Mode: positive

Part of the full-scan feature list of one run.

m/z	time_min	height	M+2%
155.003	10.24	2.7e1	-
139.992	10.24	2.3e1	-
498.313	10.24	1.5e1	-
159.978	10.24	1.2e1	-
303.887	10.24	7.1e0	-
172.001	10.24	6.1e0	-
694.406	10.25	4.3e1	-
731.281	10.25	2.5e1	-
112.521	10.25	1.2e1	-
569.246	10.25	7.1e0	-
130.974	10.26	2.3e1	-
368.159	10.26	1.4e1	-
100.013	10.26	9.1e0	-
186.960	10.27	2.7e1	-
376.313	10.27	1.1e1	-
126.974	10.27	8.1e0	-
147.974	10.27	6.2e0	-
153.959	10.27	4.1e0	-
376.322	10.28	1.1e1	-
191.183	10.28	1.0e1	-
368.657	10.28	7.1e0	-
730.304	10.29	3.6e1	-
699.367	10.29	3.1e1	-
130.970	10.29	2.7e1	-
113.020	10.29	1.2e1	-
158.009	10.29	1.1e1	-
696.448	10.29	9.0e0	-
515.338	10.29	7.1e0	-
102.095	10.30	2.3e1	-
391.328	10.30	1.6e1	-
114.977	10.31	1.1e1	-
110.522	10.31	6.1e0	-
243.211	10.31	5.1e0	-
163.995	10.32	5.1e0	-
140.953	10.33	6.1e0	-
101.017	10.33	4.3e0	-
476.284	10.33	4.4e1	-
128.956	10.33	3.1e1	-
155.000	10.33	3.0e1	-
111.983	10.33	2.1e1	-
111.119	10.33	4.9e0	-
497.329	10.34	2.4e1	-
659.370	10.34	2.3e1	-
241.893	10.36	2.2e1	-
100.013	10.37	5.1e0	-
381.268	10.38	2.2e1	-
112.520	10.38	1.3e1	-
412.237	10.38	7.4e0	-
102.134	10.38	6.1e0	-
100.511	10.39	3.0e1	-
101.073	10.39	1.2e1	-
159.971	10.39	1.0e1	-
135.123	10.40	1.1e1	-
360.316	10.40	8.1e0	-
112.967	10.41	1.1e1	-
367.667	10.42	1.8e1	-
191.191	10.42	9.1e0	-
240.105	10.42	5.1e0	-
756.420	10.42	4.1e0	-
113.024	10.43	1.1e1	-
155.007	10.44	2.3e1	-
355.282	10.44	9.1e0	-
114.981	10.44	7.1e0	-
101.515	10.44	6.1e0	-
111.987	10.45	1.4e1	-
569.249	10.45	1.2e1	-
243.213	10.45	1.1e1	-
360.333	10.45	1.0e1	-
335.269	10.46	4.2e1	-
261.235	10.46	3.4e1	-
286.123	10.46	1.1e1	-
497.324	10.47	3.6e1	-
659.375	10.47	3.2e1	-
201.017	10.47	2.4e1	-
368.148	10.48	2.5e1	-
570.276	10.48	5.1e0	-
262.234	10.49	8.1e0	-
186.964	10.49	2.9e1	-
285.121	10.49	7.1e0	-
261.226	10.50	3.9e1	-
366.156	10.50	2.2e1	-
185.993	10.50	1.9e1	-
367.652	10.50	1.8e1	-
704.340	10.50	1.7e1	-
158.009	10.50	1.1e1	-
100.018	10.50	8.1e0	-
172.000	10.52	1.1e1	-
595.287	10.53	7.1e0	-
242.893	10.54	6.1e0	-
130.971	10.55	3.3e1	-
115.971	10.55	1.8e1	-
367.658	10.55	1.3e1	-
111.976	10.55	9.2e0	-
140.962	10.55	8.9e0	-
702.362	10.55	5.1e0	-
699.376	10.56	3.8e1	-
109.024	10.56	5.1e0	-
155.002	10.57	2.2e1	-
261.226	10.57	2.2e1	-
171.994	10.57	6.1e0	-
425.302	10.57	6.1e0	-
112.521	10.60	1.3e1	-
143.960	10.62	1.9e1	-
158.003	10.62	1.1e1	-
102.092	10.63	1.5e1	-
169.981	10.63	1.0e1	-
126.964	10.63	6.2e0	-
303.900	10.63	6.1e0	-
184.989	10.64	2.6e1	-
115.975	10.64	2.1e1	-
113.019	10.64	1.8e1	-
241.891	10.64	1.7e1	-
358.168	10.64	5.1e0	-
112.969	10.66	1.0e1	-
153.123	10.66	4.1e0	-
146.986	10.66	4.1e0	-
101.076	10.66	6.1e0	-
139.993	10.67	3.4e1	-
110.021	10.69	3.7e1	-
497.314	10.70	1.4e1	-
701.344	10.70	7.1e0	-
125.973	10.70	5.8e0	-
367.649	10.71	9.1e0	-
102.131	10.71	5.1e0	-
111.523	10.71	2.2e1	-
223.999	10.71	6.1e0	-
185.988	10.72	1.0e1	-
101.510	10.72	4.1e0	-
368.147	10.73	1.1e1	-
101.012	10.73	8.1e0	-
186.966	10.74	2.9e1	-
201.015	10.74	2.0e1	-
112.522	10.74	1.3e1	-
261.227	10.75	1.8e1	-
114.023	10.75	5.6e0	-
367.160	10.77	1.7e1	-
242.896	10.77	7.1e0	-
699.381	10.77	3.8e1	-
128.957	10.77	2.4e1	-
577.291	10.78	1.4e1	-
101.968	10.78	4.4e0	-
115.968	10.80	2.0e1	-
117.963	10.80	8.2e0	-
243.218	10.80	4.7e0	-
186.000	10.81	1.4e1	-
102.033	10.81	7.1e0	-
145.937	10.81	6.5e0	-
201.010	10.82	2.5e1	-
102.091	10.83	8.1e0	-
143.964	10.84	2.2e1	-
140.966	10.84	1.0e1	-
184.988	10.85	2.0e1	-
100.016	10.85	1.0e1	-
139.994	10.86	3.6e1	-
102.037	10.86	5.1e0	-
153.006	10.86	4.1e0	-
130.967	10.87	2.0e1	-
112.519	10.88	1.5e1	-
165.991	10.88	1.0e1	-
101.075	10.89	1.3e1	-
111.982	10.89	9.0e0	-
182.985	10.90	3.1e1	-
107.076	10.90	4.1e0	-
111.522	10.91	2.2e1	-
158.965	10.92	4.4e1	-
102.096	10.93	1.6e1	-
561.180	10.93	1.0e1	-
153.985	10.93	8.3e0	-
139.029	10.93	5.1e0	-
113.019	10.94	1.7e1	-
505.257	10.98	3.1e1	-
303.892	10.98	5.1e0	-
505.270	10.98	4.3e1	-
111.526	10.98	2.5e1	-
201.014	10.98	2.4e1	-
111.986	10.99	1.7e1	-
159.972	10.99	1.3e1	-
527.241	11.00	1.1e1	-
130.015	11.00	7.1e0	-
488.268	11.01	9.6e0	-
158.001	11.02	7.1e0	-
107.072	11.03	5.1e0	-
101.074	11.04	1.1e1	-
278.225	11.04	2.0e1	-
141.001	11.05	1.7e1	-
172.002	11.05	9.1e0	-
259.210	11.05	6.1e0	-
101.011	11.05	6.0e0	-
115.974	11.08	1.7e1	-
128.955	11.09	2.9e1	-
169.978	11.09	1.4e1	-
158.007	11.09	1.0e1	-
487.254	11.10	2.1e1	-
185.989	11.10	1.0e1	-
139.995	11.11	3.8e1	-
632.212	11.11	1.6e1	-
637.221	11.11	1.0e1	-
505.267	11.12	2.3e1	-
100.015	11.12	9.1e0	-
182.988	11.14	2.7e1	-
